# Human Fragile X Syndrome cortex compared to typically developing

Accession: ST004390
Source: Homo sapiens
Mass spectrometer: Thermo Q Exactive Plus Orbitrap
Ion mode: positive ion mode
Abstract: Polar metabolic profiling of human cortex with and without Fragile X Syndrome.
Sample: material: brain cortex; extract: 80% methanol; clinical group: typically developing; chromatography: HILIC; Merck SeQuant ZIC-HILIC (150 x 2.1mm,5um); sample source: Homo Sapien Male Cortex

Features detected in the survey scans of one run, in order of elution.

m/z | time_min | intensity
147.076 | 2.50 | 5.6e4
132.077 | 2.50 | 4.8e4
166.123 | 2.50 | 4.1e4
253.128 | 2.53 | 1.5e5
169.097 | 2.53 | 1.2e5
270.154 | 2.53 | 5.4e4
120.089 | 2.53 | 5.2e4
133.032 | 2.55 | 2.3e5
298.347 | 2.55 | 1.1e5
253.118 | 2.55 | 4.9e4
264.143 | 2.55 | 4.0e4
85.051 | 2.55 | 3.8e4
404.142 | 2.57 | 4.7e4
136.112 | 2.57 | 3.9e4
103.956 | 2.60 | 3.3e5
278.038 | 2.60 | 2.4e5
290.074 | 2.60 | 8.4e4
124.112 | 2.60 | 7.4e4
229.170 | 2.60 | 6.9e4
187.107 | 2.60 | 4.2e4
140.082 | 2.60 | 3.8e4
290.105 | 2.60 | 3.1e4
133.076 | 2.62 | 8.2e4
126.066 | 2.62 | 4.9e4
181.072 | 2.62 | 4.8e4
167.081 | 2.62 | 4.6e4
663.452 | 2.62 | 3.7e4
116.053 | 2.65 | 1.1e5
292.300 | 2.65 | 8.7e4
235.080 | 2.65 | 3.6e4
233.165 | 2.65 | 3.6e4
177.041 | 2.65 | 3.5e4
148.133 | 2.65 | 3.3e4
206.139 | 2.67 | 3.0e5
98.060 | 2.67 | 2.0e5
212.105 | 2.67 | 6.8e4
180.066 | 2.67 | 5.1e4
118.091 | 2.67 | 4.3e4
104.053 | 2.70 | 3.1e5
193.072 | 2.70 | 1.6e5
286.144 | 2.70 | 1.5e5
264.102 | 2.70 | 1.2e5
132.044 | 2.70 | 1.1e5
282.112 | 2.70 | 8.8e4
199.108 | 2.70 | 4.8e4
199.217 | 2.70 | 4.4e4
272.095 | 2.70 | 3.9e4
423.259 | 2.70 | 3.6e4
101.116 | 2.70 | 3.6e4
298.097 | 2.72 | 7.5e4
132.066 | 2.72 | 6.3e4
174.022 | 2.72 | 5.8e4
253.216 | 2.72 | 3.8e4
118.069 | 2.77 | 6.1e4
343.295 | 2.77 | 3.9e4
212.106 | 2.79 | 7.6e4
131.082 | 2.79 | 6.9e4
382.160 | 2.79 | 5.0e4
318.166 | 2.79 | 4.5e4
171.121 | 2.79 | 4.1e4
172.112 | 2.84 | 4.8e5
131.064 | 2.84 | 1.7e5
127.087 | 2.84 | 8.2e4
214.253 | 2.84 | 7.6e4
115.063 | 2.84 | 7.0e4
170.027 | 2.84 | 5.8e4
140.070 | 2.84 | 5.0e4
558.561 | 2.86 | 5.9e5
143.082 | 2.86 | 3.8e5
168.069 | 2.86 | 3.5e5
243.185 | 2.86 | 2.1e5
216.157 | 2.86 | 2.1e5
115.087 | 2.86 | 1.9e5
182.190 | 2.86 | 1.3e5
444.404 | 2.86 | 1.2e5
98.072 | 2.86 | 1.0e5
117.102 | 2.86 | 8.7e4
157.170 | 2.86 | 8.1e4
202.123 | 2.86 | 6.9e4
82.066 | 2.86 | 6.0e4
272.185 | 2.86 | 5.8e4
220.133 | 2.86 | 5.2e4
128.144 | 2.86 | 5.1e4
420.331 | 2.86 | 4.8e4
154.123 | 2.89 | 5.0e4
103.956 | 2.91 | 5.1e5
136.039 | 2.91 | 3.3e5
105.954 | 2.91 | 2.7e5
73.077 | 2.91 | 1.7e5
79.022 | 2.91 | 1.7e5
102.055 | 2.91 | 8.5e4
400.244 | 2.91 | 8.4e4
201.123 | 2.91 | 6.2e4
211.119 | 2.91 | 6.2e4
198.055 | 2.91 | 6.2e4
118.123 | 2.91 | 6.0e4
181.061 | 2.91 | 5.6e4
76.076 | 2.91 | 5.6e4
458.383 | 2.91 | 5.5e4
234.185 | 2.91 | 5.5e4
